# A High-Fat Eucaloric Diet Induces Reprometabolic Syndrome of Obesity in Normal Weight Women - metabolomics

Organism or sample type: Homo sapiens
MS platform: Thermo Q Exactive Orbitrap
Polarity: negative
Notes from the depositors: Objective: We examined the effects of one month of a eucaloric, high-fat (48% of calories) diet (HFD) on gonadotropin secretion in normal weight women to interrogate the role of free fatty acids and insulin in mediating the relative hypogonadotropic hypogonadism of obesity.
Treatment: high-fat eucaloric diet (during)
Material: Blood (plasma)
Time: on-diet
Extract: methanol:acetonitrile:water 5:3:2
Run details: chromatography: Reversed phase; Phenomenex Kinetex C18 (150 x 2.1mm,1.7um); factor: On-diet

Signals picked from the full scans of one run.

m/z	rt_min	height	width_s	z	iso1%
496.928	1.60	3.1e5	5	1	11
414.925	1.60	3.0e5	6	-	-
320.997	1.60	2.8e5	5	1	10
482.913	1.60	1.8e5	5	-	-
540.934	1.60	1.7e5	5	1	11
458.931	1.60	1.7e5	5	-	-
564.916	1.60	1.7e5	5	1	13
472.946	1.60	1.6e5	4	-	-
114.989	1.60	1.5e5	15	-	-
608.921	1.60	1.5e5	3	-	-
113.980	1.60	1.4e5	12	-	-
594.906	1.60	1.3e5	4	-	-
238.994	1.60	1.2e5	6	-	-
646.920	1.60	1.1e5	7	1	17
676.909	1.60	9.9e4	4	-	-
632.904	1.60	9.3e4	9	-	-
690.925	1.60	9.2e4	3	-	-
662.894	1.60	8.5e4	3	-	-
648.878	1.60	6.4e4	4	-	-
744.898	1.60	4.7e4	3	-	-
264.981	1.60	4.1e4	11	-	-
618.888	1.60	3.7e4	4	-	-
718.956	1.60	3.6e4	4	-	-
760.870	1.60	3.6e4	3	-	-
500.978	1.60	3.3e4	4	-	-
616.907	1.60	3.3e4	5	-	-
826.898	1.60	3.3e4	3	-	-
661.938	1.60	3.3e4	6	-	-
460.928	1.60	3.2e4	3	-	-
548.921	1.60	3.2e4	5	-	-
618.866	1.60	3.2e4	3	-	-
528.916	1.60	3.1e4	4	-	-
227.101	1.60	2.8e4	13	-	-
700.892	1.60	2.8e4	4	-	-
670.879	1.60	2.7e4	3	-	-
604.872	1.60	2.6e4	3	-	-
610.920	1.60	2.5e4	4	-	-
580.930	1.60	2.5e4	4	-	-
474.944	1.60	2.5e4	4	-	-
786.944	1.60	2.4e4	2	-	-
300.954	1.60	2.4e4	4	-	-
278.987	1.60	2.4e4	5	-	-
624.936	1.60	1.9e4	2	-	-
526.918	1.61	1.7e5	5	-	-
550.900	1.61	8.3e4	5	-	-
294.964	1.61	4.6e4	5	-	-
570.923	1.61	3.0e4	4	-	-
638.911	1.61	3.0e4	4	-	-
468.933	1.61	2.4e4	4	-	-
596.904	1.61	2.0e4	4	-	-
84.020	1.61	1.6e4	3	-	-
512.902	1.61	1.6e5	4	-	-
404.959	1.61	1.3e5	4	-	-
580.890	1.61	1.1e5	4	-	-
332.959	1.61	7.8e4	6	-	-
610.880	1.61	5.9e4	4	-	-
400.946	1.61	5.7e4	4	-	-
706.898	1.61	4.1e4	3	-	-
534.905	1.61	4.0e4	6	-	-
466.918	1.61	3.6e4	5	-	-
678.867	1.61	3.6e4	4	-	-
602.892	1.61	3.3e4	9	-	-
550.879	1.61	2.9e4	3	-	-
732.839	1.61	2.8e4	3	-	-
812.884	1.61	2.6e4	2	-	-
716.866	1.61	2.6e4	3	-	-
482.949	1.61	2.5e4	3	-	-
652.926	1.61	2.4e4	3	-	-
406.957	1.61	2.3e4	1	-	-
391.947	1.61	1.7e4	2	-	-
293.969	1.62	4.4e4	6	-	-
656.865	1.62	2.3e4	2	-	-
264.971	1.62	4.4e4	7	-	-
280.948	1.62	4.2e4	5	-	-
418.974	1.62	3.9e4	5	-	-
498.925	1.62	2.4e4	6	-	-
390.943	1.63	1.9e5	4	-	-
566.874	1.63	8.0e4	4	-	-
556.907	1.63	4.5e4	4	-	-
634.862	1.63	4.5e4	4	-	-
624.895	1.63	4.4e4	4	-	-
664.852	1.63	4.0e4	3	-	-
536.884	1.63	4.0e4	6	-	-
520.889	1.63	3.7e4	6	-	-
488.920	1.63	3.5e4	5	-	-
536.863	1.63	3.4e4	3	-	-
452.902	1.63	3.1e4	5	-	-
392.941	1.63	2.6e4	4	-	-
588.877	1.63	2.6e4	5	-	-
420.933	1.63	2.4e4	3	-	-
68.994	1.63	2.2e4	16	-	-
196.983	1.63	2.2e4	2	-	-
564.895	1.63	2.1e4	3	-	-
672.839	1.63	2.1e4	3	-	-
376.927	1.64	2.3e5	4	-	-
444.915	1.64	1.6e5	4	1	12
322.956	1.64	1.1e5	5	-	-
468.897	1.64	9.5e4	4	-	-
386.930	1.64	7.4e4	3	-	-
474.905	1.64	5.6e4	3	-	-
542.892	1.64	5.5e4	4	-	-
336.971	1.64	5.2e4	4	-	-
650.836	1.64	4.3e4	2	-	-
506.874	1.64	3.9e4	3	-	-
604.851	1.64	3.4e4	3	-	-
378.925	1.64	3.0e4	6	-	-
514.900	1.64	3.0e4	4	-	-
658.824	1.64	2.9e4	2	-	-
484.909	1.64	2.8e4	4	-	-
384.916	1.64	2.4e4	3	-	-
634.840	1.64	1.7e4	2	-	-
224.978	1.64	2.1e5	6	-	-
430.899	1.64	1.8e5	3	-	-
400.910	1.64	1.8e5	4	-	-
308.940	1.64	1.8e5	4	-	-
498.887	1.64	1.4e5	4	-	-
318.943	1.64	1.1e5	4	-	-
528.876	1.64	8.2e4	3	-	-
552.858	1.64	6.8e4	3	-	-
596.864	1.64	6.2e4	4	-	-
416.921	1.64	5.1e4	5	-	-
590.836	1.64	4.8e4	2	-	-
636.820	1.64	4.3e4	2	-	-
468.877	1.64	4.2e4	3	-	-
470.892	1.64	3.3e4	3	-	-
620.846	1.64	2.8e4	3	-	-
500.883	1.64	2.6e4	3	-	-
212.961	1.64	2.3e4	2	-	-
310.938	1.64	2.3e4	3	-	-
530.873	1.64	2.0e4	2	-	-
574.861	1.64	1.8e4	3	-	-
294.924	1.65	3.3e5	3	-	-
362.912	1.65	3.2e5	3	1	6
210.962	1.65	3.0e5	5	-	-
416.884	1.65	2.1e5	3	-	-
220.965	1.65	1.9e5	4	-	-
304.927	1.65	1.9e5	3	-	-
484.871	1.65	1.4e5	2	-	-
500.845	1.65	1.3e5	2	-	-
514.861	1.65	1.2e5	2	-	-
112.981	1.65	9.9e4	5	-	-
213.085	1.65	9.8e4	13	-	-
392.902	1.65	8.8e4	3	-	-
460.889	1.65	8.8e4	3	-	-
372.915	1.65	8.5e4	3	-	-
402.904	1.65	8.4e4	2	-	-
250.955	1.65	8.3e4	4	-	-
538.822	1.65	8.1e4	3	-	-
582.848	1.65	7.1e4	2	-	-
568.832	1.65	6.5e4	2	-	-
472.850	1.65	6.4e4	3	-	-
454.861	1.65	6.2e4	3	-	-
456.876	1.65	6.1e4	3	-	-
522.848	1.65	6.0e4	3	-	-
370.899	1.65	5.7e4	3	-	-
606.810	1.65	5.6e4	2	-	-
598.822	1.65	5.2e4	3	-	-
690.771	1.65	5.2e4	2	-	-
552.837	1.65	4.9e4	3	-	-
406.917	1.65	4.8e4	3	-	-
440.902	1.65	4.5e4	3	-	-
432.896	1.65	4.3e4	3	-	-
296.922	1.65	4.2e4	4	-	-
666.810	1.65	4.1e4	2	-	-
114.979	1.65	4.0e4	6	-	-
438.887	1.65	3.9e4	3	-	-
240.952	1.65	3.8e4	3	-	-
620.825	1.65	3.7e4	2	-	-
279.954	1.65	3.6e4	6	-	-
182.967	1.65	3.6e4	6	-	-
544.851	1.65	3.5e4	2	-	-
502.841	1.65	3.5e4	3	-	-
484.850	1.65	3.5e4	3	-	-
448.870	1.65	3.3e4	2	-	-
516.858	1.65	3.1e4	2	-	-
286.938	1.65	3.1e4	13	-	-
476.863	1.65	2.9e4	2	-	-
674.797	1.65	2.8e4	2	-	-
316.928	1.65	2.7e4	5	-	-
400.890	1.65	2.6e4	3	-	-
614.796	1.65	2.3e4	2	-	-
394.899	1.65	2.2e4	2	-	-
129.954	1.65	1.6e4	3	-	-
236.939	1.66	2.3e5	4	-	-
432.858	1.66	1.6e5	3	-	-
378.886	1.66	1.5e5	3	-	-
388.889	1.66	1.3e5	3	-	-
404.863	1.66	1.2e5	3	-	-
446.873	1.66	1.2e5	3	-	-
470.834	1.66	8.5e4	3	-	-
516.819	1.66	8.0e4	2	-	-
302.912	1.66	7.8e4	6	-	-
418.879	1.66	6.4e4	3	-	-
530.835	1.66	6.4e4	2	-	-
226.936	1.66	6.1e4	3	-	-
622.783	1.66	6.0e4	2	-	-
584.806	1.66	4.9e4	2	-	-
462.847	1.66	4.8e4	2	-	-
638.757	1.66	4.4e4	2	-	-
324.914	1.66	4.3e4	3	-	-
486.866	1.66	4.0e4	3	-	-
215.128	1.66	3.3e4	4	-	-
394.860	1.66	3.3e4	2	-	-
706.744	1.66	3.2e4	2	-	-
322.899	1.66	3.1e4	3	-	-
380.884	1.66	3.1e4	3	-	-
129.974	1.66	3.0e4	5	-	-
568.811	1.66	2.9e4	2	-	-
390.887	1.66	2.0e4	2	-	-
158.006	1.66	2.0e4	4	-	-
364.870	1.66	2.3e5	3	-	-
320.901	1.66	2.2e5	4	-	-
296.882	1.66	1.9e5	3	-	-
168.951	1.66	1.3e5	6	-	-
310.898	1.66	8.3e4	3	-	-
554.796	1.66	7.6e4	2	-	-
386.873	1.66	7.2e4	4	-	-
448.832	1.66	7.2e4	2	-	-
100.998	1.66	6.3e4	6	-	-
366.868	1.66	5.5e4	3	-	-
434.853	1.66	4.5e4	2	-	-
488.824	1.66	4.4e4	2	-	-
532.793	1.66	3.3e4	2	-	-
158.969	1.66	3.2e4	4	-	-
406.861	1.66	2.4e4	2	-	-
450.829	1.66	2.2e4	2	-	-
556.793	1.66	2.2e4	2	-	-
500.824	1.66	1.9e4	2	-	-
252.913	1.67	1.9e5	4	-	-
212.921	1.67	1.7e5	3	-	-
336.875	1.67	1.7e5	3	-	-
218.963	1.67	1.3e5	13	-	-
420.837	1.67	7.5e4	3	-	-
268.888	1.67	7.4e4	3	-	-
380.844	1.67	6.8e4	3	-	-
486.809	1.67	5.6e4	3	-	-
570.770	1.67	4.9e4	2	-	-
338.874	1.67	4.1e4	2	-	-
418.821	1.67	3.9e4	2	-	-
298.881	1.67	3.7e4	2	-	-
254.912	1.67	3.0e4	4	-	-
502.783	1.67	2.8e4	2	-	-
422.834	1.67	2.5e4	2	-	-
270.886	1.67	1.6e4	2	-	-
144.953	1.68	1.2e5	4	-	-
318.885	1.68	1.1e5	4	-	-
334.860	1.68	1.0e5	3	-	-
402.847	1.68	7.4e4	3	-	-
229.059	1.68	5.6e4	5	-	-
352.849	1.68	5.0e4	2	-	-
330.891	1.68	3.9e4	4	-	-
332.901	1.68	3.0e4	4	-	-
184.925	1.68	2.8e4	4	-	-
350.833	1.68	2.7e4	2	-	-
252.896	1.68	2.7e4	3	-	-
348.875	1.68	2.6e4	2	-	-
346.865	1.68	2.4e4	2	-	-
314.917	1.68	2.3e4	4	-	-
374.852	1.68	2.3e4	2	-	-
300.859	1.68	2.1e4	2	-	-
358.878	1.68	2.1e4	4	-	-
488.806	1.68	1.9e4	2	-	-
250.898	1.68	1.7e5	4	-	-
200.889	1.68	5.8e4	6	-	-
266.872	1.68	5.4e4	3	-	-
306.865	1.68	2.3e4	2	-	-
106.013	1.68	2.2e4	4	-	-
268.877	1.68	1.8e4	2	-	-
408.867	1.68	1.3e4	2	-	-
262.904	1.69	3.3e4	4	-	-
100.963	1.70	2.0e5	6	-	-
116.958	1.70	5.3e4	6	-	-
216.897	1.70	4.6e4	4	-	-
118.929	1.70	3.8e4	5	-	-
284.886	1.70	3.5e4	3	-	-
340.881	1.70	2.9e4	3	-	-
264.914	1.70	2.6e4	4	-	-
238.846	1.70	1.6e4	2	-	-
320.884	1.70	1.5e4	2	-	-
362.863	1.70	1.4e4	2	-	-
102.961	1.70	1.4e4	3	-	-
145.097	1.70	3.6e5	12	1	9
234.924	1.70	2.1e5	6	-	-
200.923	1.70	1.2e5	7	-	-
256.919	1.70	1.1e5	7	-	-
222.872	1.70	6.7e4	10	-	-
232.925	1.70	5.4e4	12	-	-
290.891	1.70	4.7e4	3	-	-
183.138	1.70	4.4e4	2	-	-
257.066	1.70	4.3e4	6	-	-
222.903	1.70	4.2e4	4	-	-
192.957	1.70	4.2e4	8	-	-
166.936	1.70	3.8e4	7	-	-
248.940	1.70	3.5e4	6	-	-
324.907	1.70	3.3e4	4	-	-
274.917	1.70	3.3e4	5	-	-
220.887	1.70	3.2e4	3	-	-
160.948	1.70	3.1e4	3	-	-
268.912	1.70	3.0e4	4	-	-
294.875	1.70	2.9e4	2	-	-
180.939	1.70	2.8e4	4	-	-
306.834	1.70	2.3e4	3	-	-
290.860	1.70	2.1e4	4	-	-
288.875	1.70	1.8e4	2	-	-
179.941	1.70	1.8e4	3	-	-
240.917	1.70	1.6e4	2	-	-
258.917	1.70	1.6e4	2	-	-
243.075	1.70	1.3e4	3	-	-
206.929	1.71	9.6e4	7	-	-
278.901	1.71	3.4e4	4	-	-
246.929	1.71	3.1e4	6	-	-
316.886	1.71	2.5e4	4	-	-
270.935	1.71	2.3e4	3	-	-
272.901	1.71	2.2e4	2	-	-
229.144	1.72	2.2e5	2	1	13
261.135	1.72	1.1e5	2	-	-
210.913	1.72	7.3e4	7	-	-
88.987	1.72	4.6e4	9	-	-
251.129	1.72	4.4e4	2	-	-
182.009	1.72	2.6e4	2	-	-
118.013	1.72	1.6e4	4	-	-
159.102	1.72	1.8e5	2	-	-
76.987	1.72	1.5e5	10	-	-
100.003	1.72	1.1e5	25	-	-
141.029	1.72	7.7e4	6	-	-
204.913	1.72	4.4e4	7	-	-
126.018	1.72	4.2e4	7	-	-
117.029	1.72	3.8e4	7	-	-
156.041	1.72	3.8e4	6	-	-
112.003	1.72	3.8e4	6	-	-
192.928	1.72	2.9e4	4	-	-
116.078	1.72	2.6e4	3	-	-
130.086	1.72	2.5e4	3	-	-
110.974	1.72	2.4e4	4	-	-
216.919	1.72	2.3e4	3	-	-
258.943	1.72	1.5e4	2	-	-
149.060	1.73	1.7e5	2	-	-
193.926	1.73	3.1e4	7	-	-
144.040	1.73	2.5e4	3	-	-
142.025	1.73	2.2e4	7	-	-
171.102	1.74	3.6e5	4	1	10
214.145	1.74	3.2e5	1	-	-
132.922	1.74	1.6e5	7	-	-
232.059	1.74	1.6e5	1	-	-
218.950	1.74	1.4e5	10	-	-
129.029	1.74	1.2e5	12	-	-
241.092	1.74	1.1e5	8	-	-
159.113	1.74	1.1e5	7	-	-
174.954	1.74	1.0e5	10	-	-
101.034	1.74	9.0e4	8	-	-
150.946	1.74	6.4e4	7	-	-
243.909	1.74	4.9e4	6	-	-
96.959	1.74	4.8e4	2	-	-
73.039	1.74	4.2e4	7	-	-
84.021	1.74	3.5e4	5	-	-
191.019	1.74	3.5e4	8	-	-
207.942	1.74	3.2e4	7	-	-
114.030	1.74	3.0e4	5	-	-
126.904	1.74	2.8e4	7	-	-
73.015	1.74	2.5e4	12	-	-
144.029	1.74	2.3e4	2	-	-
74.960	1.74	2.2e4	3	-	-
130.013	1.74	2.0e4	4	-	-
245.067	1.74	2.1e5	1	-	-
246.075	1.74	1.6e5	2	2	20
321.148	1.74	1.3e5	1	-	-
241.038	1.74	1.3e5	2	-	-
240.083	1.74	1.2e5	1	-	-
154.061	1.74	1.1e5	8	-	-
178.066	1.74	1.0e5	1	-	-
262.621	1.74	1.0e5	1	-	-
245.139	1.74	9.2e4	1	-	-
127.112	1.74	8.5e4	2	-	-
169.086	1.74	8.4e4	2	-	-
126.030	1.74	8.3e4	7	-	-
227.129	1.74	7.3e4	4	-	-
182.056	1.74	6.0e4	4	-	-
347.003	1.74	4.9e4	9	-	-
164.071	1.74	4.7e4	4	-	-
219.077	1.74	4.4e4	2	-	-
355.032	1.74	4.4e4	2	-	-
139.014	1.74	3.4e4	5	-	-
93.027	1.74	2.7e4	5	-	-
146.922	1.74	2.4e4	3	-	-
135.044	1.74	2.2e4	5	-	-
225.064	1.75	3.4e5	2	1	15
107.024	1.75	3.3e5	7	-	-
299.071	1.75	2.6e5	2	-	-
287.044	1.75	2.4e5	3	1	11
293.052	1.75	1.1e5	2	-	-
155.045	1.75	9.6e4	7	-	-
541.266	1.75	8.8e4	1	-	-
315.182	1.75	7.8e4	1	-	-
116.049	1.75	6.8e4	2	-	-
339.058	1.75	6.7e4	2	-	-
309.026	1.75	6.5e4	2	-	-
169.061	1.75	6.3e4	6	-	-
94.028	1.75	6.0e4	10	-	-
204.079	1.75	5.9e4	1	-	-
265.057	1.75	5.4e4	2	-	-
